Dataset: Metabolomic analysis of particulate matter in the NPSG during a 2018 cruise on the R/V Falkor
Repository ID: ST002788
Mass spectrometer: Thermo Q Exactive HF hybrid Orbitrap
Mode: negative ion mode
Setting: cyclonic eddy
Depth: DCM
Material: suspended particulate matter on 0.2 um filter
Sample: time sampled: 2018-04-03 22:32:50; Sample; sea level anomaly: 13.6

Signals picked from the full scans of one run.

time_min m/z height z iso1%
10.75 80.011 9.9e4 - -
10.75 201.113 8.6e4 - -
10.77 187.097 1.6e5 - -
10.78 84.008 1.5e5 - -
10.81 76.990 4.2e5 - -
10.81 99.044 2.5e5 - -
10.81 243.124 1.6e5 - -
10.81 103.039 1.4e5 - -
10.83 189.040 2.7e5 - -
10.83 156.942 1.2e5 - -
10.83 61.024 1.2e5 - -
10.83 135.944 1.1e5 - -
10.83 347.171 9.4e4 - -
10.84 133.984 1.7e5 - -
10.84 157.015 1.4e5 - -
10.86 291.145 9.8e4 - -
10.86 213.073 8.6e4 - -
10.87 130.040 4.4e5 - -
10.87 171.067 4.3e5 - -
10.87 118.040 3.8e5 - -
10.87 121.051 3.7e5 - -
10.87 157.051 3.6e5 - -
10.87 133.051 2.9e5 - -
10.87 163.062 2.8e5 - -
10.87 186.078 2.3e5 - -
10.87 124.051 1.9e5 - -
10.87 90.009 1.9e5 - -
10.87 93.008 1.3e5 - -
10.87 160.051 1.3e5 - -
10.89 173.045 6.7e5 - -
10.89 128.034 5.6e5 - -
10.89 102.055 5.2e5 - -
10.89 186.025 3.2e5 - -
10.89 168.027 1.9e5 - -
10.89 227.320 1.7e5 - -
10.89 226.018 1.1e5 - -
10.89 244.016 9.8e4 - -
10.89 206.075 9.0e4 - -
10.91 61.027 2.5e5 - -
10.91 129.091 1.4e5 - -
10.91 217.071 9.7e4 - -
10.91 111.019 8.9e4 - -
10.92 108.019 1.4e5 - -
10.92 317.161 1.1e5 - -
10.94 203.092 2.1e5 - -
10.94 214.080 9.9e4 - -
10.95 214.070 5.0e5 - -
10.95 125.899 1.7e5 - -
10.95 237.124 1.2e5 - -
10.95 134.864 1.0e5 - -
10.97 375.119 2.0e5 - -
10.97 275.114 1.2e5 - -
10.98 389.126 6.0e5 - -
10.98 352.146 5.7e5 - -
10.98 341.109 1.4e5 - -
10.98 375.131 1.1e5 - -
10.98 168.004 8.3e4 - -
11.00 191.056 5.6e5 - -
11.00 355.154 1.6e5 - -
11.00 307.140 1.0e5 - -
11.00 210.931 8.1e4 - -
11.01 391.123 1.8e5 - -
11.01 153.019 1.3e5 - -
11.03 135.970 2.9e5 - -
11.03 95.024 1.8e5 - -
11.03 245.103 1.5e5 - -
11.04 138.019 9.0e4 - -
11.06 60.977 1.3e5 - -
11.07 60.869 5.1e5 - -
11.07 203.056 1.2e5 - -
11.12 131.034 6.8e5 - -
11.12 132.029 6.7e5 - -
11.12 88.039 1.0e5 - -
11.14 61.027 2.6e5 - -
11.14 196.025 2.1e5 - -
11.14 213.149 1.4e5 - -
11.14 94.956 1.1e5 - -
11.14 155.070 9.9e4 - -
11.14 151.039 7.9e4 - -
11.14 172.009 7.2e4 - -
11.15 87.044 2.8e5 - -
11.15 115.075 2.8e5 - -
11.15 133.051 2.0e5 - -
11.15 90.009 1.8e5 - -
11.15 162.066 1.6e5 - -
11.15 148.032 1.3e5 - -
11.15 152.034 1.1e5 - -
11.15 116.927 1.1e5 - -
11.15 134.864 1.0e5 - -
11.17 60.869 4.8e5 - -
11.17 82.029 4.8e5 - -
11.17 68.013 4.7e5 - -
11.17 103.039 1.4e5 - -
11.17 273.098 9.9e4 - -
11.20 61.009 1.4e5 - -
11.20 80.011 8.5e4 - -
11.21 227.315 1.4e5 - -
11.23 127.896 8.5e4 - -
11.24 243.124 1.4e5 - -
11.26 249.977 5.3e5 - -
11.26 217.108 1.3e5 - -
11.26 263.114 8.8e4 - -
11.27 89.023 1.5e5 - -
11.29 60.979 1.8e5 - -
11.29 93.008 1.1e5 - -
11.30 255.233 3.8e5 - -
11.30 83.049 9.3e4 - -
11.30 135.944 7.4e4 - -
11.32 110.035 1.7e5 - -
11.32 96.911 1.3e5 - -
11.35 60.974 1.6e5 - -
11.38 177.040 2.7e5 - -
11.38 213.073 1.2e5 - -
11.38 88.039 9.3e4 - -
11.38 113.060 8.7e4 - -
11.40 275.114 1.0e5 - -
11.41 121.043 6.3e5 - -
11.41 60.957 2.9e5 - -
11.41 289.130 2.1e5 - -
11.41 231.087 1.3e5 - -
11.43 148.051 5.1e5 - -
11.43 82.029 4.9e5 - -
11.43 136.051 4.2e5 - -
11.43 163.062 3.5e5 - -
11.43 187.061 2.1e5 - -
11.43 74.024 1.8e5 - -
11.43 99.019 1.3e5 - -
11.43 80.011 1.1e5 - -
11.43 173.082 1.1e5 - -
11.43 190.073 1.0e5 - -
11.46 190.974 2.0e5 - -
11.46 168.004 1.2e5 - -
11.46 94.913 1.1e5 - -
11.49 73.028 3.9e5 - -
11.49 129.091 1.4e5 - -
11.49 155.071 1.0e5 - -
11.49 103.039 8.9e4 - -
11.50 173.008 2.4e5 - -
11.50 227.318 2.3e5 - -
11.54 77.053 3.2e5 - -
11.55 75.993 3.8e5 - -
11.55 156.942 1.0e5 - -
11.55 154.946 1.0e5 - -
11.57 120.056 3.8e5 - -
11.57 171.067 3.4e5 - -
11.57 133.051 3.0e5 - -
11.57 131.035 2.9e5 - -
11.57 157.051 2.6e5 - -
11.57 160.051 1.8e5 - -
11.57 90.009 1.8e5 - -
11.57 144.056 1.6e5 - -
11.57 146.035 1.4e5 - -
11.57 93.008 1.1e5 - -
11.57 206.952 8.3e4 - -
11.58 231.087 1.4e5 - -
11.60 61.027 1.9e5 - -
11.60 201.077 1.3e5 - -
11.61 75.008 1.7e5 - -
11.61 96.008 9.2e4 - -
11.61 136.076 8.2e4 - -
11.63 61.017 6.1e5 - -
11.63 68.013 4.8e5 - -
11.63 92.024 3.4e5 - -
11.63 107.024 2.6e5 - -
11.63 95.024 2.4e5 - -
11.63 114.019 1.7e5 - -
11.63 99.019 1.7e5 - -
11.63 111.019 1.5e5 - -
11.63 135.944 1.1e5 - -
11.63 149.046 1.1e5 - -
11.64 60.869 5.0e5 - -
11.66 60.976 1.6e5 - -
11.66 256.947 1.4e5 - -
11.67 171.015 4.1e5 - -
11.67 157.123 2.5e5 - -
11.67 61.036 2.0e5 - -
11.67 146.071 1.2e5 - -
11.69 145.051 4.7e5 - -
11.69 65.013 3.5e5 - -
11.69 61.027 2.6e5 - -
11.69 172.062 1.3e5 - -
11.69 173.082 1.1e5 - -
11.69 100.039 8.8e4 - -
11.74 136.076 9.8e4 - -
11.75 61.008 1.2e5 - -
11.75 157.015 1.0e5 - -
11.77 61.017 4.8e5 - -
11.77 421.076 1.2e5 - -
11.78 217.108 1.2e5 - -
11.78 94.913 1.1e5 - -
11.78 155.070 8.1e4 - -
11.78 284.268 7.5e4 - -
11.80 60.869 5.0e5 - -
11.80 273.135 1.5e5 - -
11.80 60.959 1.3e5 - -
11.80 145.013 1.1e5 - -
11.81 134.864 7.7e4 - -
11.84 101.023 1.7e5 - -
11.84 333.156 8.8e4 - -
11.84 280.906 7.3e4 - -
